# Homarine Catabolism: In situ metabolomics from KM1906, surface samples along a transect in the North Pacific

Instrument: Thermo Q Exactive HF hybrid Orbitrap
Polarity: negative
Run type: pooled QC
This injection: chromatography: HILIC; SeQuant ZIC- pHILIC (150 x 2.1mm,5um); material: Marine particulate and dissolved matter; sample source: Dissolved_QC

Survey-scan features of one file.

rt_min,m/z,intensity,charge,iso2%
10.17,96.976,6.3e5,-,-
10.25,230.013,1.7e6,1,5
10.26,61.017,4.4e5,-,-
10.26,214.081,3.7e5,-,-
10.28,194.906,4.3e5,-,-
10.30,115.003,1.4e6,1,-
10.39,106.040,2.1e6,1,-
10.39,83.024,6.7e5,-,-
10.39,109.040,6.1e5,-,-
10.39,107.035,5.6e5,-,-
10.49,132.056,3.5e5,-,-
10.50,90.970,3.8e5,-,-
10.52,61.987,2.7e6,-,-
10.52,95.975,5.4e5,-,-
10.53,106.040,1.9e6,-,-
10.67,61.987,2.6e6,-,-
10.71,96.976,6.7e5,-,-
10.71,61.017,5.2e5,-,-
10.72,107.035,6.0e5,-,-
10.75,234.933,4.5e5,-,-
10.78,100.985,4.5e5,-,-
10.85,96.976,6.0e5,-,-
10.89,106.040,3.5e6,-,-
10.89,107.035,9.1e5,-,-
10.89,132.056,6.1e5,-,-
10.89,91.029,4.8e5,-,-
10.89,90.970,4.7e5,-,-
10.89,145.051,4.2e5,-,-
10.94,96.976,7.3e5,-,-
11.04,128.032,2.3e6,-,-
11.05,96.976,8.0e5,-,-
11.07,94.980,2.0e7,-,-
11.07,76.969,1.9e6,-,-
11.07,61.017,5.1e5,-,-
11.08,61.987,2.6e6,-,-
11.10,172.957,1.1e7,-,-
11.10,173.957,1.2e6,-,-
11.10,174.954,7.8e5,-,-
11.10,292.892,5.3e5,-,-
11.11,154.947,3.5e6,-,-
11.11,232.925,1.9e6,-,-
11.11,310.903,8.1e5,1,-
11.13,155.946,3.6e5,-,-
11.19,106.040,3.8e6,1,-
11.19,109.040,9.8e5,-,-
11.19,107.035,8.5e5,-,-
11.19,83.024,8.3e5,-,-
11.19,91.029,5.5e5,-,-
11.19,132.056,5.3e5,-,-
11.19,145.051,4.8e5,-,-
11.19,65.013,3.9e5,-,-
11.19,136.051,3.6e5,-,-
11.19,68.013,3.6e5,-,-
11.19,148.051,3.5e5,-,-
11.19,92.024,3.4e5,-,-
11.19,214.081,3.3e5,-,-
11.24,61.001,3.4e5,-,-
11.25,95.979,1.1e6,-,-
11.27,61.987,2.5e6,-,-
11.27,194.940,1.1e6,-,-
11.27,156.954,3.4e5,-,-
11.29,165.019,3.0e6,1,-
11.30,121.029,1.1e6,1,-
11.30,61.017,6.3e5,-,-
11.32,134.972,4.4e5,-,-
11.38,106.040,2.2e6,-,-
11.41,61.987,2.3e6,-,-
11.41,156.943,3.9e5,-,-
11.47,61.987,2.3e6,-,-
11.57,373.024,4.4e5,1,-
11.58,351.042,2.4e6,1,3
11.61,61.987,2.3e6,-,-
11.66,96.976,7.5e5,-,-
11.66,214.080,4.4e5,-,-
11.68,106.040,1.6e6,-,-
11.77,90.970,5.4e5,-,-
11.83,106.040,2.0e6,-,-
11.83,109.040,5.9e5,-,-
11.83,107.035,5.6e5,-,-
11.83,83.024,5.2e5,-,-
11.83,91.029,3.7e5,-,-
11.88,61.017,5.1e5,-,-
11.88,61.001,4.0e5,-,-
11.90,96.976,6.8e5,-,-
12.01,132.056,4.6e5,-,-
12.02,61.987,2.3e6,-,-
12.04,228.932,4.6e5,-,-
12.04,188.939,3.7e5,-,-
12.05,106.040,2.0e6,-,-
12.05,107.035,6.0e5,-,-
12.10,90.970,5.1e5,-,-
12.17,229.018,5.0e5,-,-
12.18,61.001,3.3e5,-,-
12.21,61.996,6.8e5,-,-
12.24,162.960,6.1e5,-,-
12.33,90.970,5.4e5,-,-
12.34,106.040,2.7e6,1,-
12.34,61.996,7.3e5,-,-
12.34,91.029,4.6e5,-,-
12.36,107.035,6.1e5,-,-
12.36,83.024,4.9e5,-,-
12.43,61.987,2.2e6,-,-
12.45,61.001,3.4e5,-,-
12.47,353.150,5.0e6,1,-
12.47,375.132,8.9e5,-,-
12.47,352.147,6.8e5,-,-
12.54,61.987,2.0e6,-,-
12.61,121.044,4.8e6,1,1
12.61,132.056,4.3e5,-,-
12.62,61.987,2.0e6,-,-
12.62,83.024,8.8e5,-,-
12.62,109.040,7.6e5,-,-
12.62,61.996,7.4e5,-,-
12.62,107.035,7.0e5,-,-
12.62,65.013,4.4e5,-,-
12.62,145.051,4.2e5,-,-
12.62,91.029,4.1e5,-,-
12.62,68.013,3.5e5,-,-
12.62,92.024,3.4e5,-,-
12.65,95.979,6.9e5,-,-
12.72,171.016,1.3e6,1,5
12.72,192.998,3.5e5,-,-
12.81,95.979,7.4e5,-,-
12.89,107.035,6.7e5,-,-
12.89,145.051,3.9e5,-,-
12.97,106.040,2.0e6,-,-
12.97,61.017,6.5e5,1,-
12.97,83.024,5.8e5,-,-
13.00,61.018,4.2e5,-,-
13.08,95.979,6.2e5,-,-
13.17,133.013,3.6e5,-,-
13.19,106.040,2.3e6,-,-
13.19,107.035,6.5e5,-,-
13.19,165.019,5.2e5,-,-
13.19,132.056,4.2e5,-,-
13.21,109.040,6.9e5,-,-
13.21,95.979,6.2e5,-,-
13.21,83.024,5.8e5,-,-
13.29,61.987,1.8e6,-,-
13.29,61.996,7.6e5,-,-
13.30,61.001,3.8e5,-,-
13.32,107.035,5.6e5,-,-
13.33,95.979,6.0e5,-,-
13.35,214.081,3.4e5,-,-
13.39,61.017,5.1e5,-,-
13.41,61.996,7.0e5,-,-
13.51,61.017,4.9e5,-,-
13.58,61.017,6.1e5,-,-
13.63,61.987,1.8e6,-,-
13.66,95.979,5.9e5,-,-
13.66,107.035,5.5e5,-,-
13.66,109.040,5.5e5,-,-
13.66,83.024,4.8e5,-,-
13.74,61.987,1.6e6,-,-
13.74,90.970,5.1e5,-,-
13.80,61.017,4.2e5,-,-
13.84,61.017,4.7e5,-,-
13.85,90.970,4.8e5,-,-
13.88,61.987,1.7e6,-,-
13.91,65.013,3.8e5,-,-
13.96,95.979,5.3e5,-,-
13.96,61.017,4.1e5,-,-
13.99,61.996,7.4e5,-,-
14.01,200.986,1.6e7,1,4
14.01,262.961,3.5e5,-,-
14.03,61.987,1.4e6,-,-
14.03,374.952,7.3e5,1,12
14.04,220.976,3.3e5,-,-
14.06,99.989,6.6e5,-,-
14.06,222.968,5.2e5,-,-
14.07,106.040,2.6e6,-,-
14.07,107.035,8.0e5,-,-
14.10,88.987,3.6e5,-,-
14.18,96.959,5.0e5,-,-
14.21,109.040,6.4e5,-,-
14.28,61.017,7.0e5,1,-
14.31,88.987,2.9e6,1,-
14.34,214.082,3.5e5,1,-
14.36,270.926,6.4e5,-,-
14.36,132.056,5.8e5,-,-
14.37,138.970,2.1e6,1,6
14.37,252.915,3.5e5,-,-
14.40,106.040,3.1e6,-,-
14.40,107.035,8.3e5,-,-
14.40,145.051,4.5e5,-,-
14.42,336.859,6.0e5,-,-
14.45,95.979,5.0e5,-,-
14.45,61.001,4.3e5,-,-
14.48,61.987,1.2e6,-,-
14.48,83.024,9.2e5,-,-
14.48,98.963,7.2e5,-,-
14.48,196.931,4.4e5,-,-
14.53,96.959,8.5e7,1,5
14.53,194.927,2.5e7,-,-
14.53,196.923,2.3e6,-,-
14.53,314.878,4.9e5,-,-
14.53,195.927,3.9e5,-,-
14.55,97.958,7.8e5,-,-
14.57,61.987,1.3e6,-,-
14.57,80.964,7.1e5,-,-
